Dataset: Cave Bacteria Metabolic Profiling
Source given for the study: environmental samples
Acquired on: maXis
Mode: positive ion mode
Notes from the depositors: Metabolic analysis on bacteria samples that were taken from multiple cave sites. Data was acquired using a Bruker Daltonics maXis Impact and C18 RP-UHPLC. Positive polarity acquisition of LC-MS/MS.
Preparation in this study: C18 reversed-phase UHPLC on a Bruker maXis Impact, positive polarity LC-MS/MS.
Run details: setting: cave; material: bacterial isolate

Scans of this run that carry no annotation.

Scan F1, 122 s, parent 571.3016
120.0806 13; 185.0554 8; 187.1076 61; 188.1088 11; 197.1291 7; 213.0856 17; 215.1386 41; 216.0963 9; 217.1341 21; 226.1176 18; 230.1135 100; 231.1160 13; 240.0964 10; 243.1332 23; 244.1307 10; 245.1281 19; 258.1080 15; 268.0919 36; 286.1022 24; 331.1594 21; 367.1578 11; 428.2110 39

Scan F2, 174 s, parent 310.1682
84.0817 13; 103.0548 2; 104.0534 22; 120.0812 35; 121.0842 3; 125.0717 3; 129.1027 21; 130.0868 33; 147.1133 41; 148.1160 3; 153.1027 4; 181.0967 7; 209.1292 5; 217.1340 38; 218.1369 6; 226.1549 19; 227.1387 5; 244.1662 100; 245.1285 9; 245.1684 12; 300.1707 13; 301.1735 3

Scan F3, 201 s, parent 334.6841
86.0970 16; 96.0811 7; 98.0223 7; 120.0805 8; 125.0711 23; 141.1025 25; 156.1026 45; 166.0860 6; 167.0816 55; 183.1122 12; 183.1490 9; 184.1070 26; 195.0764 28; 201.1237 100; 202.1255 10; 212.1029 38; 229.1546 39; 239.1396 15; 263.1398 9; 264.1354 9; 267.1331 9; 309.1444 20

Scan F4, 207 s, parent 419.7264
120.0810 12; 127.0872 19; 133.0609 9; 138.1277 6; 155.0819 100; 156.0849 9; 183.1491 57; 184.1517 8; 213.0870 31; 217.1337 65; 218.1373 10; 230.1135 90; 231.1158 9; 240.1705 19; 245.1286 33; 246.1337 5; 252.1341 34; 302.1506 9; 337.2232 41; 338.2255 7; 365.2173 13; 399.2018 21

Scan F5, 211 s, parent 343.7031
112.0876 42; 113.0714 8; 115.0870 6; 120.0811 13; 127.0870 29; 140.0822 8; 152.0817 5; 154.0979 13; 155.0824 32; 157.1088 19; 169.1089 87; 170.1099 6; 186.1355 46; 197.1034 46; 214.1306 100; 215.1326 9; 217.1339 23; 229.1548 30; 249.1348 5; 274.1549 7; 294.1562 6; 311.1819 15

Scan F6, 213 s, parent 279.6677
91.0565 5; 93.0697 4; 98.0604 10; 103.0550 19; 104.0600 4; 120.0812 100; 121.0835 13; 126.0543 5; 135.1047 6; 138.1280 6; 155.1171 5; 164.0694 5; 166.0863 4; 167.1168 6; 169.1348 6; 171.1490 40; 172.1506 12; 180.1037 8; 182.1194 22; 195.1118 5; 199.1429 13; 263.1387 15

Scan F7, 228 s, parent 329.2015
98.0603 7; 103.0539 4; 110.0719 7; 120.0807 36; 126.0545 6; 130.0627 4; 167.1195 4; 169.1340 25; 170.1364 6; 171.1488 100; 172.1526 13; 195.1116 4; 197.1272 15; 199.1437 60; 200.1464 8; 252.2070 5; 263.1380 40; 264.1416 7; 280.2013 11; 294.1816 4; 296.1944 10; 298.2103 9

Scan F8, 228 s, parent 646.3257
183.1491 5; 211.1437 5; 217.1332 37; 218.1364 7; 224.1028 10; 229.1545 100; 230.1574 13; 242.1122 6; 245.1276 9; 252.0974 10; 263.1387 6; 270.1079 25; 271.1104 4; 360.1904 8; 371.1726 6; 389.1808 26; 390.1829 6; 417.1758 17; 418.1785 5; 486.2329 5; 514.2279 5; 646.3246 5

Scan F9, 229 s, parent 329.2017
98.0622 6; 103.0538 7; 110.0720 7; 116.0702 7; 120.0804 44; 130.0646 5; 166.0860 6; 169.1322 14; 171.1490 100; 172.1504 10; 181.1315 5; 182.1170 4; 195.1127 5; 197.1276 13; 199.1435 58; 200.1469 7; 252.2061 5; 263.1389 26; 264.1418 5; 280.2018 8; 296.1950 4; 298.2118 4

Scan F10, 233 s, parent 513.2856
110.0727 16; 116.0703 31; 120.0806 27; 126.0552 16; 148.0591 13; 156.0754 13; 159.0913 17; 171.1485 23; 181.0984 15; 183.1485 19; 195.1132 23; 199.1445 15; 211.1422 12; 217.1320 32; 227.1034 14; 229.1549 39; 244.1274 14; 245.1142 100; 263.1395 14; 342.1805 49; 427.2718 20; 455.2612 27

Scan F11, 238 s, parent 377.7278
110.0709 4; 120.0814 4; 127.0860 3; 136.0742 5; 155.0810 3; 169.1334 67; 170.1360 10; 171.1481 9; 184.1379 7; 187.0862 6; 195.1127 5; 197.1280 100; 198.1315 12; 199.1413 5; 222.1213 3; 263.1388 14; 268.2020 4; 294.1811 9; 296.1960 53; 297.1972 11; 365.2494 5; 367.2666 9

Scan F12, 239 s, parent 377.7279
84.0834 6; 110.0713 11; 116.0704 9; 120.0814 12; 126.0541 8; 152.0818 6; 167.1174 6; 169.1333 67; 170.1353 12; 184.1411 7; 195.1492 6; 197.1279 100; 198.1310 10; 217.1313 7; 225.1736 7; 229.1561 11; 263.1371 9; 282.1889 9; 294.1799 16; 296.1955 41; 297.1976 6; 365.2539 8

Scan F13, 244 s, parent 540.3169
116.0699 32; 120.0818 39; 126.0539 38; 129.1021 33; 136.0766 19; 167.1178 21; 169.1324 21; 183.1490 17; 195.1124 31; 211.1406 18; 213.1254 28; 215.1395 52; 220.0851 16; 226.1177 26; 227.1018 22; 229.1539 100; 230.1580 27; 235.1138 18; 326.2073 68; 327.2069 34; 342.1803 58; 383.2198 21

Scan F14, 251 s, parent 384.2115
84.0478 17; 120.0783 31; 139.0513 30; 158.0633 15; 173.1263 15; 182.0833 16; 183.1514 19; 197.0959 41; 198.1013 24; 207.1132 65; 208.1161 19; 211.1425 14; 236.1192 16; 237.1188 16; 263.1326 14; 266.1642 100; 267.1671 23; 280.1476 14; 295.1337 14; 337.1989 14; 364.1259 37; 384.2118 40

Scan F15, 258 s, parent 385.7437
86.0965 10; 98.0606 8; 120.0810 68; 121.0840 9; 126.0549 15; 132.1022 9; 167.1167 11; 169.1329 21; 171.1490 78; 184.1391 7; 195.1132 15; 197.1278 24; 199.1439 100; 200.1458 9; 217.1333 23; 245.1277 7; 279.1683 12; 280.2003 12; 294.1802 7; 296.1963 12; 298.2108 15; 342.1797 8

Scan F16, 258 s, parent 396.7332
115.9575 36; 116.0712 49; 120.0824 51; 126.0919 39; 130.0641 34; 171.1476 100; 189.0457 45; 200.1096 31; 213.0506 37; 217.1378 67; 219.1481 37; 225.1358 31; 229.1336 38; 229.1567 36; 238.0580 43; 256.0719 50; 283.0808 33; 288.1801 36; 334.1684 76; 351.1418 46; 382.1705 37; 395.1313 97

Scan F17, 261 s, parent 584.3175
116.0706 11; 120.0789 4; 164.0452 7; 175.0611 4; 183.1491 45; 184.1515 5; 211.1436 51; 216.1239 6; 229.1545 20; 230.1576 4; 231.1237 100; 232.1257 17; 244.1259 4; 259.1181 29; 260.1228 5; 263.1374 9; 326.2048 14; 327.2094 4; 356.1714 7; 360.1893 16; 438.1688 4; 558.0141 7

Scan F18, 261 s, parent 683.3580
126.0547 14; 183.1481 27; 184.1520 13; 197.1290 9; 209.0915 13; 211.1436 20; 213.0876 13; 213.1209 11; 229.1533 41; 230.1124 100; 244.1295 18; 245.1261 18; 263.1375 22; 326.1648 10; 326.2069 33; 327.2069 12; 355.1810 11; 360.1910 15; 361.1880 11; 473.2727 29; 474.2778 12; 622.0353 9

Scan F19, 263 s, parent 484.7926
116.0694 64; 120.0819 34; 129.0994 32; 132.1010 30; 155.1183 23; 156.0797 29; 169.1322 26; 171.1125 33; 195.1111 36; 197.1267 85; 199.1073 61; 217.1323 26; 229.1507 38; 245.1221 23; 251.1481 32; 266.0820 24; 271.1484 23; 296.1949 47; 298.1735 69; 397.2444 100; 398.2482 28; 478.2944 34

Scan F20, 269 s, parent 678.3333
116.0711 8; 183.1483 53; 184.1511 6; 211.1436 54; 212.1463 8; 217.1332 4; 229.1545 17; 240.0533 10; 244.1259 4; 258.0618 17; 325.1397 100; 326.1432 22; 326.2074 25; 327.2100 5; 353.1350 52; 354.1370 10; 450.1863 9; 451.1904 5; 535.2740 3; 563.2712 6; 564.2720 5; 676.3547 3

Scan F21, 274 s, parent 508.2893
116.0690 3; 197.0938 3; 198.1025 1; 229.1545 3; 236.1156 2; 237.1239 2; 252.1490 100; 253.1524 20; 254.1575 2; 266.1648 1; 280.1444 1; 281.1452 1; 283.1296 1; 326.2021 1; 365.2325 25; 366.2336 5; 393.2274 7; 394.1861 2; 411.2372 9; 412.2378 2; 413.2430 1; 508.2891 29

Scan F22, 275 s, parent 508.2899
116.0716 6; 120.0813 5; 156.1017 5; 183.1487 5; 195.1124 4; 197.0962 6; 197.1260 4; 229.1538 13; 236.1179 3; 252.1487 100; 253.1511 18; 266.1646 7; 281.1489 20; 282.1487 5; 326.2036 9; 342.1880 3; 365.2324 18; 366.2342 5; 393.2263 5; 394.2294 4; 411.2388 12; 508.2884 26

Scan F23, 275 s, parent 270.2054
84.0831 4; 91.0540 4; 105.0743 4; 110.0723 6; 112.0895 4; 121.1056 4; 131.0855 4; 135.1192 5; 140.0495 14; 144.0443 6; 167.0602 100; 168.0636 9; 184.1143 4; 185.0700 56; 186.0726 14; 195.0577 8; 206.1380 5; 207.1037 5; 213.0650 9; 224.0812 7; 225.1340 5; 254.1301 5

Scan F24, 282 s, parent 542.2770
116.0705 55; 136.0755 91; 154.1220 26; 155.0811 75; 183.1483 89; 187.1055 42; 213.0857 100; 217.1326 51; 229.1539 74; 233.1350 36; 245.1282 39; 252.1318 33; 261.1263 33; 266.1289 51; 284.1597 70; 312.1565 43; 337.2225 45; 365.2167 33; 367.1594 39; 399.1996 30; 447.2257 32; 475.2151 37

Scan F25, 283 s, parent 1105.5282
211.1416 3; 213.1486 3; 217.1197 3; 229.1533 3; 230.1121 6; 244.1618 3; 245.1284 3; 252.1493 3; 326.2055 3; 344.1665 3; 375.1646 3; 473.2729 2; 578.3066 2; 670.3389 2; 801.4376 2; 932.8980 3; 1078.5181 3; 1083.5504 3; 1084.5426 5; 1085.5583 3; 1086.5337 3; 1105.5275 100

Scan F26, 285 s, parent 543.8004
86.0991 27; 116.0706 89; 120.0550 16; 120.0809 25; 129.1022 18; 136.0758 17; 183.1482 19; 213.0859 27; 229.1532 100; 230.1573 22; 233.1380 78; 234.1386 16; 245.1275 22; 261.1345 52; 263.1375 15; 283.1050 17; 337.1655 15; 358.1847 25; 386.1802 20; 473.2707 16; 505.2564 35; 533.2534 17

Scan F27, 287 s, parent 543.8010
86.0994 33; 116.0706 93; 120.0793 41; 136.0736 33; 155.0818 31; 211.1468 30; 213.0858 51; 215.1353 30; 217.1344 30; 229.1525 100; 230.1582 35; 233.1360 98; 252.0796 74; 255.1092 29; 261.1335 37; 268.1100 47; 280.1436 51; 310.1399 28; 312.1547 47; 353.2260 67; 360.1872 27; 460.2440 30

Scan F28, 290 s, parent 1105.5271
112.0883 3; 140.0831 3; 170.0607 3; 212.1457 3; 228.1457 3; 245.1193 3; 253.0908 3; 326.2032 4; 347.2076 3; 360.1881 3; 366.2235 5; 472.1492 3; 473.2729 4; 604.3178 3; 643.2665 4; 644.2674 4; 806.8657 3; 1062.2346 3; 1083.5520 3; 1084.5594 5; 1085.5468 4; 1105.5281 100

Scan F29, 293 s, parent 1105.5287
116.0709 6; 127.0881 5; 184.0683 5; 185.1649 5; 229.1584 7; 299.1399 5; 372.2286 5; 493.2496 7; 561.2511 5; 641.8081 5; 666.8232 5; 720.3639 5; 754.1994 5; 789.2836 5; 794.5865 5; 801.2626 5; 829.2875 5; 878.7565 5; 903.4756 5; 1077.5062 5; 1084.5531 8; 1105.5303 100

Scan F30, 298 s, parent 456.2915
84.0856 15; 86.0942 17; 103.0522 14; 110.0720 21; 116.0710 22; 120.0818 40; 162.0770 14; 189.0448 14; 200.1653 56; 227.0631 13; 227.1111 15; 227.1320 14; 229.1544 67; 258.1356 14; 278.1495 15; 280.1310 16; 309.1495 16; 326.1470 13; 355.1453 14; 403.7325 14; 409.2026 15; 456.2931 100

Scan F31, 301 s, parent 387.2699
87.1014 6; 92.0601 4; 104.0555 6; 129.1004 5; 152.0544 7; 173.0757 8; 202.1073 4; 215.1411 5; 222.9871 5; 223.0606 5; 229.1225 6; 235.1121 4; 241.1563 11; 287.0205 5; 287.1307 7; 297.2350 4; 298.9441 4; 342.6521 4; 352.2096 4; 369.1901 5; 369.2359 5; 387.2704 100

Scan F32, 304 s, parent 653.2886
116.0677 19; 129.1016 45; 136.0728 23; 183.1509 24; 191.0810 19; 213.0670 56; 217.1185 58; 229.1556 41; 233.1957 17; 271.2261 19; 282.1308 18; 296.1010 67; 298.1521 48; 306.9071 25; 308.1430 19; 324.0952 100; 325.1014 30; 326.2050 51; 327.2110 27; 437.1844 22; 439.1885 17; 515.7054 17

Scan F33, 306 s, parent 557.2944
98.0636 6; 110.0705 20; 166.0837 9; 170.1187 16; 185.0688 8; 198.1154 10; 214.0754 8; 221.1359 7; 228.1595 7; 229.1535 9; 263.1381 100; 264.1146 40; 265.1154 13; 280.1405 9; 292.1086 10; 293.1133 11; 295.1648 33; 296.1656 7; 360.1877 57; 361.1921 13; 378.7072 6; 393.2179 6

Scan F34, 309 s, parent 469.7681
101.0734 39; 110.0707 100; 116.0736 41; 129.0655 50; 129.1027 74; 132.1047 51; 133.0645 44; 144.0642 57; 155.0900 44; 179.0945 54; 216.0926 54; 264.1407 48; 272.1208 47; 280.2270 56; 281.2322 41; 284.0938 42; 311.2340 44; 325.1588 92; 330.1317 39; 370.1851 40; 412.2157 47; 426.2090 48

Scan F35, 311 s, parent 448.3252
83.0844 4; 95.0853 6; 107.0859 6; 110.0690 6; 111.0806 9; 114.0916 6; 135.1153 5; 139.1118 5; 142.1202 5; 149.1325 6; 153.1240 5; 170.1533 6; 177.1617 6; 181.1567 5; 184.1716 5; 212.2007 10; 233.2253 19; 234.2360 6; 251.2362 21; 252.2415 8; 268.2623 100; 269.2666 18

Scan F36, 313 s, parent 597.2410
95.0854 1; 97.1029 2; 98.9845 5; 123.1168 2; 155.0103 24; 156.0166 1; 173.0192 4; 211.0358 3; 215.1965 2; 216.2043 1; 229.0479 6; 229.1551 1; 233.2130 1; 234.9758 4; 247.0555 3; 271.2258 100; 272.2290 20; 273.2313 2; 291.0018 3; 309.0152 2; 407.2176 2; 558.0032 2

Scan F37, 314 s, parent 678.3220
116.0698 15; 183.1485 88; 184.1519 13; 211.1430 58; 212.1455 7; 229.1519 12; 240.0389 11; 258.0510 22; 259.0544 11; 271.2208 5; 325.1274 100; 326.1313 20; 326.2035 26; 327.1308 6; 351.1246 7; 353.1214 60; 354.1263 21; 399.1961 6; 450.1721 16; 451.1789 9; 451.2479 5; 563.2549 5

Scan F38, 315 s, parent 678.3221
116.0692 12; 120.0840 11; 183.1488 82; 184.1522 9; 211.1437 68; 212.1469 7; 213.1233 5; 229.1540 16; 240.0399 10; 258.0496 23; 259.0572 6; 269.0711 7; 325.1289 100; 326.1287 19; 326.2063 22; 327.1266 6; 327.2069 5; 329.1467 10; 337.1441 6; 353.1223 59; 354.1245 9; 450.1760 15

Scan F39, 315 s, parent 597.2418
85.0305 5; 98.9842 6; 102.0939 6; 109.1012 7; 117.0732 5; 123.1186 5; 124.1187 5; 131.1173 6; 132.1047 7; 155.0097 26; 173.0194 7; 183.1744 7; 211.0359 5; 229.0451 6; 257.2122 15; 263.1399 6; 271.2264 100; 272.2272 25; 275.2199 6; 291.0025 11; 308.2012 6; 426.2278 5

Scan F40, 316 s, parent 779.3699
110.0716 5; 169.0978 3; 198.1263 6; 209.0908 3; 226.1171 9; 240.1437 3; 248.3101 3; 271.2286 4; 280.1435 62; 281.1479 17; 308.1369 100; 309.1401 20; 355.1572 4; 375.1863 4; 409.2041 3; 436.2540 3; 459.1486 3; 472.2389 14; 473.2357 10; 512.1183 3; 541.2654 5; 567.1675 4

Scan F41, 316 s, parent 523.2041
95.0849 7; 97.1005 4; 109.1022 6; 111.1160 5; 116.0688 4; 123.1167 4; 136.9988 5; 155.0101 9; 158.0583 4; 173.0242 5; 177.1613 3; 197.1876 3; 215.2008 13; 216.2067 4; 233.2124 3; 234.9770 9; 252.0766 4; 271.2259 100; 272.2299 18; 273.2299 6; 280.1404 15; 308.1387 3

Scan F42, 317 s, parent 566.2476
84.0826 4; 98.9832 2; 120.0796 3; 142.0223 3; 155.0092 9; 160.9024 3; 173.0216 5; 197.1295 4; 215.2033 3; 229.1501 3; 234.9776 11; 236.9999 2; 271.2255 100; 272.2285 22; 278.0248 2; 291.0033 9; 309.0153 5; 327.0280 4; 424.2357 3; 463.2381 2; 488.1961 3; 505.1564 3

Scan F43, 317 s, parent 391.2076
70.0794 13; 84.0469 14; 110.0705 14; 120.0810 15; 121.0421 14; 127.0412 15; 136.9274 14; 139.0569 13; 146.0720 19; 149.0233 23; 155.0490 13; 155.1208 15; 185.0712 18; 199.1014 14; 223.1207 13; 245.1182 18; 266.1572 14; 279.1072 13; 281.1450 15; 315.2093 15; 355.2596 15; 391.2097 100

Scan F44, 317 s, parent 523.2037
95.0897 6; 102.0980 6; 109.1013 15; 110.1053 6; 116.0700 8; 123.1167 10; 129.0996 8; 155.0124 15; 179.1790 9; 189.1050 6; 212.0790 8; 215.1998 17; 216.2056 6; 229.1481 8; 234.9758 12; 256.1452 5; 271.2251 100; 272.2264 28; 280.1447 15; 291.0051 6; 327.1042 6; 482.0176 5

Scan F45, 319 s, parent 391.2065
84.0436 11; 98.0634 11; 110.0701 27; 115.0901 10; 121.0378 9; 122.0919 9; 129.1067 8; 135.0660 9; 149.0222 18; 154.0457 8; 162.0896 9; 168.9195 11; 172.1251 8; 189.0913 8; 193.0147 8; 247.9332 9; 269.9405 9; 273.1322 8; 340.1668 9; 343.6536 9; 357.1484 8; 391.2076 100

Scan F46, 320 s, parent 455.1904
101.0283 4; 102.0578 2; 110.0751 2; 162.1023 3; 167.0602 11; 185.0712 19; 186.0718 6; 195.0544 18; 195.0813 3; 213.0659 16; 214.0714 4; 224.0816 10; 226.0871 4; 262.1306 5; 280.1439 100; 281.1443 24; 294.1111 2; 296.1022 13; 297.1086 8; 308.1388 5; 313.2046 3; 396.1480 3

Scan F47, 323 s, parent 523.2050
95.0850 2; 97.1026 2; 98.9841 10; 109.1015 4; 110.1042 2; 120.0761 2; 123.1167 4; 137.0000 2; 155.0106 20; 173.0206 3; 211.0376 2; 215.2019 2; 216.9686 3; 234.9759 20; 245.1202 1; 271.2257 100; 272.2298 19; 273.2338 3; 280.1468 4; 291.0029 9; 308.1370 1; 309.0108 5

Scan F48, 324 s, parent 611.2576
81.0692 4; 95.0856 7; 100.0795 4; 102.0551 4; 107.0904 4; 109.1013 8; 120.0782 4; 137.1314 5; 151.1575 5; 155.0105 7; 181.0953 4; 185.1001 4; 216.0255 4; 229.2160 19; 234.1170 4; 266.1282 7; 271.2242 5; 285.2399 100; 286.2457 32; 287.2539 5; 295.1211 4; 537.1346 4

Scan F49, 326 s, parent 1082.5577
137.0460 20; 204.0797 20; 215.1324 18; 216.0946 18; 246.1037 18; 272.1574 18; 285.2467 23; 286.2489 23; 349.0000 18; 350.0133 27; 351.1969 19; 473.2696 35; 560.3212 19; 571.0576 18; 633.2538 18; 635.3168 56; 802.6365 18; 960.2340 22; 960.4311 20; 965.4792 18; 992.1423 19; 1082.5576 100

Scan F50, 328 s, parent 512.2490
98.9789 4; 101.0763 5; 110.0725 4; 154.1026 4; 167.0585 9; 185.0690 11; 186.0777 11; 195.0565 5; 196.0589 6; 212.0799 11; 213.0683 10; 213.1429 5; 229.1508 5; 280.1436 100; 281.1471 20; 283.1313 5; 306.1320 5; 308.1380 28; 309.1432 7; 315.1273 6; 509.2367 4; 510.2548 5

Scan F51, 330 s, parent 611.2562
97.1015 3; 98.9845 2; 109.1001 4; 123.1183 2; 155.0103 19; 173.0191 4; 193.1916 2; 198.9753 2; 211.0369 4; 229.0457 8; 234.9759 8; 247.0563 5; 271.2255 9; 285.2421 100; 286.2454 18; 287.2469 5; 288.1422 2; 290.9999 5; 309.0131 3; 342.2351 2; 365.0402 2; 421.2324 5

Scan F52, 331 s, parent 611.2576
81.0721 4; 95.0859 8; 98.9862 8; 109.1017 4; 155.0108 26; 156.0121 3; 163.0592 2; 173.0225 3; 179.1798 5; 197.1893 4; 211.0378 6; 211.2068 4; 229.0466 6; 234.9760 6; 271.2256 17; 272.2265 3; 280.1434 4; 285.2411 100; 285.3131 3; 286.2448 17; 289.2373 4; 291.0023 7

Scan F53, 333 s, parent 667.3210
84.0783 2; 119.0516 2; 120.0862 4; 121.0848 2; 185.0721 3; 186.0761 3; 195.0570 5; 195.1153 2; 213.0615 6; 217.1254 3; 229.1504 4; 263.1446 2; 264.1127 100; 265.1160 14; 271.2224 3; 285.2343 2; 292.1066 97; 293.1091 19; 360.1902 3; 429.1837 3; 579.3433 2; 622.0297 8

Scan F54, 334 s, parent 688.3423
116.0709 13; 120.0813 4; 183.1485 66; 184.1517 10; 211.1437 63; 212.1491 5; 229.1544 6; 250.0610 10; 268.0713 21; 269.0745 5; 326.2050 25; 327.2055 4; 335.1495 100; 336.1514 28; 337.1501 5; 363.1440 58; 364.1464 26; 365.1575 5; 460.1960 15; 461.1992 14; 539.9998 3; 573.2825 4

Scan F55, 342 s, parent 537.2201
95.0885 7; 98.9841 13; 103.0483 4; 109.1047 4; 123.1160 6; 137.0019 4; 155.0099 28; 173.0217 9; 174.0945 4; 184.1386 4; 216.9695 5; 229.2172 5; 234.9759 19; 285.2410 100; 286.2430 17; 291.0013 12; 294.1214 4; 309.0181 4; 365.2061 4; 417.2122 5; 494.2041 4; 535.2935 4

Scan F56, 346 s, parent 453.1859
93.0450 10; 110.0694 13; 122.0700 8; 133.0660 9; 133.1004 8; 135.0816 10; 159.0726 9; 165.0896 9; 173.1332 8; 185.1028 10; 216.1358 8; 218.0959 12; 235.1278 9; 240.0976 9; 270.9422 9; 275.1019 10; 331.1323 13; 409.1727 100; 410.1743 45; 411.1810 20; 436.3537 8; 453.1845 64

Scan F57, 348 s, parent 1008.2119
155.0098 1; 299.2562 17; 300.2619 1; 309.0107 1; 331.1284 5; 387.1886 2; 388.1904 1; 435.2401 1; 622.0272 100; 622.1092 2; 623.0303 16; 624.0324 3; 625.5397 1; 647.2725 1

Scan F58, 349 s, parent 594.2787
97.1025 4; 99.0818 3; 112.0925 4; 120.0819 4; 123.0912 3; 130.0725 3; 155.0095 11; 156.0148 4; 166.0865 6; 173.0196 3; 231.0723 3; 234.9752 10; 235.9791 3; 291.0020 14; 296.0438 3; 299.2568 100; 300.2590 18; 301.2600 8; 309.0123 11; 478.1548 3; 515.2197 4; 594.2746 4

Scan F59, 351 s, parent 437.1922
95.0885 5; 119.0889 5; 121.0366 5; 155.0936 6; 156.0730 5; 191.9668 6; 199.1155 6; 200.9654 5; 203.9975 6; 212.0184 6; 277.1354 5; 303.1181 24; 303.1729 5; 304.1217 9; 308.7359 5; 340.1071 5; 371.1024 5; 389.1059 6; 411.1432 5; 415.7102 5; 424.2052 5; 437.1915 100

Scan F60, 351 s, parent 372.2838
85.1031 4; 95.0853 11; 109.1021 7; 111.1245 5; 113.0707 16; 127.0726 5; 132.0865 5; 137.1308 6; 141.0659 4; 144.0968 4; 145.0504 5; 159.0744 18; 204.0514 6; 211.2012 6; 253.1352 5; 268.2631 100; 269.2654 31; 270.2648 8; 278.9812 4; 296.1396 4; 304.2811 5; 354.2993 4
